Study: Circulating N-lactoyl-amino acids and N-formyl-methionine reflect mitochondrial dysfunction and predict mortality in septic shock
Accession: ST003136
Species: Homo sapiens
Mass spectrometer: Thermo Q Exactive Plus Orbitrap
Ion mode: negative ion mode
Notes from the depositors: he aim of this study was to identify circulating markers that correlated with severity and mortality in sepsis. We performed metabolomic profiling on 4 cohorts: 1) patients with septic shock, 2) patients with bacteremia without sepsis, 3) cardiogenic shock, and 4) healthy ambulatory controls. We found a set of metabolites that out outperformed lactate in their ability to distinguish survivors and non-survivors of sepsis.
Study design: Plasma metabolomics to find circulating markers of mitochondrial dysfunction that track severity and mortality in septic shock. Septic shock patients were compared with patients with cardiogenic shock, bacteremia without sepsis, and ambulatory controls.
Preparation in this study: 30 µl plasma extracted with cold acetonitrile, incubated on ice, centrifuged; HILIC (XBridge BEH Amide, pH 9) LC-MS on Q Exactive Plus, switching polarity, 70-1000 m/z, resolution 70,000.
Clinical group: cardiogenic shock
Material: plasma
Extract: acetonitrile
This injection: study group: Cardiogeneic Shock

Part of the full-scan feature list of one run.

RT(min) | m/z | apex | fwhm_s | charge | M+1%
14.95 | 210.932 | 4.3e5 | 39 | - | -
14.95 | 336.899 | 4.1e5 | 30 | 1 | 24
14.95 | 292.892 | 2.1e5 | 83 | - | -
14.95 | 209.934 | 1.1e5 | 37 | - | -
14.95 | 335.903 | 1.1e5 | 32 | - | -
14.95 | 287.912 | 4.0e4 | 68 | - | -
14.97 | 197.994 | 6.5e4 | 63 | - | -
14.97 | 198.991 | 4.6e4 | 63 | - | -
15.00 | 275.936 | 5.3e4 | 41 | - | -
15.00 | 186.077 | 3.9e4 | 76 | - | -
15.00 | 380.906 | 3.6e4 | 36 | - | -
15.02 | 83.025 | 7.0e5 | 9 | - | -
15.02 | 258.921 | 4.1e5 | 41 | - | -
15.02 | 257.925 | 1.1e5 | 41 | - | -
15.02 | 176.984 | 9.1e4 | 47 | - | -
15.02 | 259.921 | 7.5e4 | 41 | - | -
15.02 | 171.067 | 4.2e4 | 80 | - | -
15.02 | 268.131 | 3.6e4 | 49 | - | -
15.02 | 172.966 | 3.3e4 | 13 | - | -
15.02 | 280.958 | 3.2e4 | 41 | - | -
15.04 | 85.005 | 5.9e5 | 21 | - | -
15.04 | 340.924 | 1.5e5 | 50 | 1 | 24
15.04 | 197.093 | 6.7e4 | 47 | - | -
15.04 | 277.932 | 4.0e4 | 42 | - | -
15.06 | 119.017 | 5.8e5 | 34 | - | -
15.06 | 91.030 | 2.6e5 | 8 | - | -
15.06 | 300.968 | 1.3e5 | 41 | - | -
15.06 | 124.002 | 6.3e4 | 49 | - | -
15.06 | 299.972 | 3.7e4 | 42 | - | -
15.08 | 98.025 | 3.1e5 | 82 | - | -
15.08 | 276.932 | 2.1e5 | 42 | - | -
15.08 | 235.954 | 1.8e5 | 104 | - | -
15.08 | 116.973 | 8.4e4 | 16 | - | -
15.08 | 339.928 | 5.0e4 | 42 | - | -
15.08 | 260.918 | 4.3e4 | 42 | - | -
15.15 | 164.978 | 4.3e4 | 53 | - | -
15.15 | 180.952 | 4.2e4 | 57 | - | -
15.19 | 144.976 | 4.3e4 | 58 | - | -
15.22 | 194.940 | 4.9e4 | 36 | - | -
15.24 | 239.060 | 6.4e4 | 38 | - | -
15.24 | 311.169 | 3.6e4 | 38 | - | -
15.26 | 198.955 | 1.2e5 | 42 | - | -
15.26 | 122.025 | 9.3e4 | 11 | - | -
15.26 | 78.919 | 7.8e4 | 47 | - | -
15.28 | 212.075 | 2.3e5 | 74 | - | -
15.28 | 110.000 | 4.1e4 | 21 | - | -
15.28 | 116.934 | 3.6e4 | 18 | - | -
15.30 | 76.970 | 3.5e5 | 47 | - | -
15.30 | 112.986 | 1.2e5 | 42 | - | -
15.30 | 265.075 | 5.5e4 | 79 | - | -
15.30 | 171.139 | 5.0e4 | 36 | - | -
15.33 | 126.017 | 1.1e5 | 71 | - | -
15.33 | 222.991 | 8.5e4 | 41 | - | -
15.33 | 80.917 | 8.2e4 | 50 | - | -
15.33 | 120.017 | 4.6e4 | 32 | - | -
15.35 | 114.936 | 7.4e4 | 37 | - | -
15.35 | 102.038 | 7.0e4 | 72 | - | -
15.35 | 267.091 | 3.9e4 | 80 | - | -
15.37 | 97.041 | 4.2e5 | 71 | 1 | 5
15.37 | 91.030 | 4.1e5 | 21 | - | -
15.37 | 143.108 | 1.3e5 | 30 | - | -
15.37 | 159.010 | 1.0e5 | 22 | - | -
15.37 | 182.989 | 9.9e4 | 54 | - | -
15.37 | 134.973 | 9.6e4 | 25 | - | -
15.37 | 135.971 | 6.7e4 | 37 | - | -
15.37 | 122.968 | 6.0e4 | 19 | - | -
15.37 | 416.023 | 3.2e4 | 26 | - | -
15.39 | 73.030 | 5.4e5 | 528 | - | -
15.39 | 93.010 | 2.9e5 | 39 | - | -
15.39 | 312.823 | 2.8e5 | 26 | - | -
15.39 | 100.986 | 2.7e5 | 66 | - | -
15.39 | 86.025 | 1.6e5 | 49 | 1 | 8
15.39 | 87.045 | 1.4e5 | 79 | - | -
15.39 | 98.949 | 5.2e4 | 34 | - | -
15.39 | 215.033 | 4.2e4 | 20 | - | -
15.39 | 284.268 | 3.7e4 | 20 | - | -
15.39 | 242.986 | 3.3e4 | 64 | - | -
15.39 | 102.010 | 3.2e4 | 24 | - | -
15.41 | 95.025 | 3.6e5 | 36 | - | -
15.41 | 126.905 | 2.7e5 | 24 | - | -
15.41 | 96.009 | 1.8e5 | 72 | - | -
15.41 | 84.009 | 1.3e5 | 17 | - | -
15.41 | 95.981 | 1.2e5 | 33 | - | -
15.41 | 191.108 | 9.5e4 | 17 | - | -
15.41 | 104.026 | 8.2e4 | 22 | - | -
15.41 | 281.249 | 7.6e4 | 20 | - | -
15.41 | 116.960 | 7.0e4 | 32 | - | -
15.41 | 80.012 | 6.3e4 | 33 | - | -
15.41 | 77.015 | 6.2e4 | 25 | - | -
15.41 | 204.913 | 5.1e4 | 24 | - | -
15.41 | 101.981 | 5.0e4 | 21 | - | -
15.41 | 74.962 | 5.0e4 | 17 | - | -
15.41 | 139.976 | 4.6e4 | 30 | - | -
15.41 | 330.919 | 4.2e4 | 20 | - | -
15.41 | 118.005 | 3.9e4 | 47 | - | -
15.41 | 119.947 | 3.8e4 | 14 | - | -
15.41 | 233.155 | 3.5e4 | 38 | - | -
15.41 | 94.005 | 3.5e4 | 98 | - | -
15.41 | 79.030 | 3.4e4 | 20 | - | -
15.41 | 313.079 | 3.3e4 | 32 | - | -
15.48 | 295.808 | 5.6e4 | 17 | - | -
